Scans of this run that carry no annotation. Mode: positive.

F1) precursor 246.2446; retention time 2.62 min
246.244[100]
81.071[9]
158.996[9]
235.051[9]
171.065[8]
213.062[8]
205.989[8]
242.973[7]
208.929[6]
202.225[6]
226.022[6]
227.100[6]
205.090[4]

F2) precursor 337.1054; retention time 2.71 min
337.106[100]
289.135[12]
223.067[11]
252.025[11]
183.007[9]
306.099[9]
149.102[9]
196.906[9]
335.128[9]
278.987[9]
314.002[9]
186.994[8]
84.079[8]
212.973[8]
290.259[7]
163.001[7]
239.128[7]
263.249[7]
295.967[7]
248.079[7]
300.916[6]
308.903[6]
286.112[5]
174.093[5]
156.074[5]
177.130[5]
328.899[5]
118.089[5]

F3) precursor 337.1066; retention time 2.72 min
337.106[100]
335.182[9]
191.971[9]
92.061[8]
313.214[8]
335.224[8]
144.109[8]
200.987[8]
223.090[7]
273.056[7]
222.083[7]
181.104[7]
275.148[7]
124.089[6]
234.891[6]
163.056[6]
246.993[6]
315.003[6]
149.114[6]
179.032[5]
153.005[5]
295.974[5]
319.156[5]
166.875[4]
199.994[4]
304.271[4]
221.058[4]
117.066[4]

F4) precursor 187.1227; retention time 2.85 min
187.125[100]
173.121[20]
109.106[9]
159.110[7]
172.063[7]
131.972[7]
163.123[7]
179.907[7]
158.100[6]
154.961[6]
85.031[6]
165.071[6]
145.104[5]
126.955[4]
181.130[4]
155.112[4]
127.095[4]

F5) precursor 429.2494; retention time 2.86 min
237.114[100]
411.236[97]
209.119[87]
293.173[80]
429.248[51]
191.109[42]
219.101[28]
294.190[21]
412.243[16]
181.122[14]
355.178[14]
153.059[11]
181.052[10]
195.141[10]
238.114[10]
300.979[9]
400.988[9]
210.126[9]
427.112[9]
289.014[8]
239.234[8]
350.269[8]
182.107[7]
265.176[7]
334.210[7]
394.166[7]
151.145[7]
197.154[7]

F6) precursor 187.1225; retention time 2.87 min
187.123[100]
165.074[25]
109.100[14]
155.111[11]
173.117[10]
163.111[8]
173.084[8]
108.996[7]
174.082[6]
163.169[6]
131.978[6]
148.042[5]
146.996[5]
116.996[5]
163.944[4]
153.056[4]
181.020[4]
144.963[3]
161.017[3]

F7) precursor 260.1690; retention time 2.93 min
156.175[100]
117.071[68]
137.136[66]
250.131[64]
214.009[58]
141.133[53]
228.995[53]
238.172[53]
180.031[51]
95.017[49]
217.039[45]
131.002[41]
171.110[41]
229.131[40]
185.993[36]
243.151[36]
244.145[36]
149.013[32]

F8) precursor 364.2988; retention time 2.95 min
364.301[100]
291.279[18]
362.236[8]
196.976[7]
272.059[7]
318.286[7]
99.123[6]
320.312[6]
343.204[6]
107.090[6]
294.934[5]
278.073[5]
235.121[5]
118.083[5]
135.073[4]
158.927[4]
272.275[4]
109.100[4]
130.934[4]
338.987[4]
218.129[4]
346.993[4]
292.284[4]
334.959[4]
137.136[3]
189.105[3]
206.122[3]
225.983[3]

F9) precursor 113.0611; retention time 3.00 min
113.059[100]
107.016[6]
90.949[4]

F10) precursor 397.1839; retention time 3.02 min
395.055[100]
262.938[97]
157.013[87]
301.882[84]
239.982[82]
291.044[76]
321.221[76]
377.292[74]
88.039[71]
260.964[71]
349.207[68]
353.969[68]
363.099[68]
266.866[66]
359.213[66]
83.080[63]
345.656[63]
144.985[61]
213.985[61]
342.024[61]
284.978[58]
244.069[55]
269.048[55]
338.994[55]
346.257[55]
361.153[55]
253.187[53]
285.193[53]

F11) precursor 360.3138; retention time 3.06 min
360.313[100]
166.920[18]
350.121[17]
270.273[15]
332.034[15]
246.909[14]
342.296[14]
155.080[13]
334.975[12]
241.157[11]
258.238[11]
149.014[11]
167.032[11]
117.058[10]
162.134[10]
172.011[10]
320.034[10]
118.087[10]
282.068[10]
348.099[10]
80.947[9]
143.043[9]
235.075[9]
269.951[9]
285.155[9]
358.727[9]
282.108[9]
284.164[8]

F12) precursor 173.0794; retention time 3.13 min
173.078[100]
150.015[49]
131.931[18]
121.969[17]
149.940[9]
165.001[9]
113.136[9]
140.951[6]
148.977[6]

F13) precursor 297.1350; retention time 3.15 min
133.066[100]
297.136[18]
277.188[13]
131.086[12]
105.072[11]
149.027[7]
279.234[7]
277.015[6]
81.029[6]
193.122[6]
212.001[6]
280.122[6]
130.999[5]
256.118[5]
195.057[5]
121.083[5]
133.017[5]
275.020[4]
194.044[4]
145.102[4]
161.087[4]
183.004[4]
192.989[4]
278.227[4]
211.151[4]
234.988[4]
278.160[4]
198.952[4]

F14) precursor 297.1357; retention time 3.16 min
133.066[100]
297.136[27]
162.992[20]
288.124[20]
134.068[19]
255.954[18]
251.184[18]
125.049[16]
145.110[15]
281.178[13]
151.110[13]
253.019[12]
209.196[12]
163.114[11]
269.132[11]
107.048[10]
199.804[10]
243.214[10]
135.077[9]
136.067[9]
175.093[9]
181.046[9]
222.124[9]
245.155[9]
182.132[8]
207.033[8]
172.951[8]
250.045[8]

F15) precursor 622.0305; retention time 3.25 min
622.032[100]
540.010[19]
286.279[7]
290.931[7]
245.940[5]
477.991[5]
287.945[5]
619.577[4]
476.002[4]
538.025[4]
539.932[4]
540.139[4]
268.258[4]
413.993[4]
471.278[4]
184.059[3]
117.990[3]
254.926[3]
311.940[3]
329.993[3]
243.935[3]
558.012[3]
431.860[3]
576.750[3]
203.115[3]
363.170[3]
436.888[3]
438.267[3]

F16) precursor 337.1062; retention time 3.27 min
337.105[100]
251.253[10]
308.896[10]
294.102[10]
222.019[10]
335.228[10]
165.013[9]
209.045[9]
231.918[8]
326.400[8]
124.987[8]
313.134[8]
133.105[7]
333.006[7]
227.059[7]
278.894[7]
252.250[6]
263.106[6]
264.162[6]
202.173[6]
228.088[6]
335.155[5]
277.147[5]

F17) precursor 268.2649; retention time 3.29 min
100.078[100]
217.184[85]
140.990[79]
155.006[79]
217.071[79]
226.263[70]
166.984[68]
201.998[57]
209.119[57]
255.061[57]
254.100[55]
211.015[51]
245.097[51]
249.187[51]
165.074[49]
196.116[43]
214.160[43]
111.028[40]
253.179[40]
199.933[38]
148.114[34]
226.024[34]
251.105[34]
252.196[32]

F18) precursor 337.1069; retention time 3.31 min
337.104[100]
335.224[13]
213.993[9]
196.950[9]
239.073[8]
291.070[8]
301.199[7]
233.069[7]
236.248[7]
115.039[6]
290.097[6]
138.129[6]
329.653[6]
189.168[6]
335.154[6]
335.285[6]
237.992[6]
332.231[6]
162.973[6]
249.074[6]
309.083[6]
133.070[5]
187.057[5]
184.104[5]
294.133[5]
315.110[5]
320.357[5]
310.980[5]

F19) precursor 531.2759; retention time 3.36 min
119.086[100]
531.276[22]
133.066[13]
263.129[13]
120.090[8]
397.201[7]
118.088[7]
135.081[4]
411.179[4]
307.120[4]
129.058[2]
243.097[2]
437.190[2]
134.073[2]
111.044[1]
91.056[1]
177.094[1]
235.147[1]
116.071[1]
261.118[1]
415.213[1]

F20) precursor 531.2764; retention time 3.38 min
119.086[100]
531.274[30]
120.090[13]
263.129[12]
133.066[11]
118.087[10]
397.203[8]
411.176[5]
135.083[4]
116.071[3]
307.121[3]
398.203[2]
129.055[2]
437.200[2]
114.065[2]
95.053[2]
157.102[2]
111.048[2]
264.134[2]
235.148[2]
91.055[2]
237.161[2]
121.093[2]
263.087[2]
277.112[2]
247.128[2]
173.097[1]
217.122[1]

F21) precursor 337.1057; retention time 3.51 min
337.107[100]
335.223[15]
215.060[14]
167.033[14]
283.036[12]
238.941[11]
245.227[10]
285.004[10]
265.048[9]
317.121[8]
235.132[8]
309.083[8]
214.939[7]
271.796[7]
231.950[6]
201.025[6]
278.185[6]
107.087[6]
291.880[6]
219.009[5]
252.058[5]
295.158[5]
319.224[5]

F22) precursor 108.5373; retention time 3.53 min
87.006[100]
99.952[100]
99.010[97]
96.010[62]

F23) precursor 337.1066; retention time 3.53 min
337.105[100]
319.273[20]
211.216[19]
263.060[15]
164.962[14]
241.193[14]
121.063[13]
327.970[11]
165.014[11]
94.064[10]
246.125[10]
314.017[10]
170.927[10]
283.206[10]
284.021[10]
286.106[10]
126.025[9]
319.048[9]
249.136[8]
246.101[8]
249.234[8]
262.982[7]
335.144[7]
285.013[7]
314.211[7]
209.142[6]
222.942[6]
277.180[6]

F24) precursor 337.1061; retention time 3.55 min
337.107[100]
126.023[25]
335.219[8]
211.202[8]
220.004[7]
331.217[7]
265.936[7]
251.236[6]
109.099[6]
279.123[6]
236.179[5]
84.045[5]
164.999[5]
230.988[5]
278.031[5]
316.967[5]
335.146[5]
133.068[5]
119.079[4]
225.125[4]
297.019[4]
258.078[4]
299.150[4]
125.025[4]
290.260[4]
322.159[4]
328.191[4]
335.177[4]

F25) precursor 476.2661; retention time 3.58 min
119.087[100]
474.248[59]
415.213[59]
473.739[35]
406.707[30]
415.175[29]
281.143[28]
135.080[27]
240.172[20]
431.229[19]
436.255[19]
175.082[18]
281.109[18]
407.213[18]
280.106[17]
392.146[17]
411.008[16]
407.722[15]
473.713[15]
474.397[15]
463.725[14]
458.354[14]
82.070[13]
136.086[13]
145.105[13]
158.943[13]
432.162[13]
440.117[13]

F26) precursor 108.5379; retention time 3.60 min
96.011[100]
87.004[67]
95.015[34]
86.008[20]
99.946[12]
99.014[9]

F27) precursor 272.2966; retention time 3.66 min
272.297[100]
252.948[13]
181.087[13]
227.078[12]
237.055[12]
222.978[12]
236.082[11]
108.091[11]
229.995[11]
85.102[10]
267.031[10]
132.084[10]
135.083[10]
164.972[10]
106.083[9]
211.168[9]
227.039[9]
216.940[8]
198.991[7]
253.213[7]
98.986[7]
200.143[7]
266.111[7]
269.324[5]
184.074[4]

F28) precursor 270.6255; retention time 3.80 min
172.955[100]
190.963[57]
210.971[49]
136.934[32]
219.082[27]
133.068[26]
118.921[25]
239.861[25]
233.067[21]
116.972[20]
119.087[20]
241.188[20]
251.133[20]
135.082[19]
154.942[19]
176.143[19]
230.247[19]
230.987[16]
254.290[16]
246.956[14]
149.025[13]
260.110[13]
228.986[13]
200.906[12]

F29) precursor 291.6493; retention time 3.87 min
104.107[100]
198.970[69]
184.077[46]
228.980[35]
218.945[32]
104.088[31]
112.993[31]
161.971[30]
195.057[29]
180.963[28]
77.038[25]
118.914[25]
163.112[24]
163.141[24]
178.048[24]
221.031[24]
231.003[24]
131.005[23]
199.976[23]
255.133[23]
115.075[22]
186.984[22]
119.086[21]
185.063[20]
187.928[20]
211.102[20]
231.098[20]
136.933[19]

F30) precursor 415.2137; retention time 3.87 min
119.086[100]
133.066[35]
415.215[26]
281.144[21]
135.084[18]
113.061[11]
119.047[8]
339.200[7]
237.174[7]
299.152[7]
325.097[7]
235.144[6]
241.047[6]
364.047[6]
120.090[6]
177.076[6]
413.292[5]
135.055[5]
280.130[5]
281.107[5]
341.145[5]
411.977[5]
413.359[5]
279.118[5]
340.215[5]
353.002[5]
360.031[5]
317.862[5]

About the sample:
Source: Mus musculus
MS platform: Bruker impact HD (Q-TOF)
Material: fetal brain
Time: embryonic day 17.5
Data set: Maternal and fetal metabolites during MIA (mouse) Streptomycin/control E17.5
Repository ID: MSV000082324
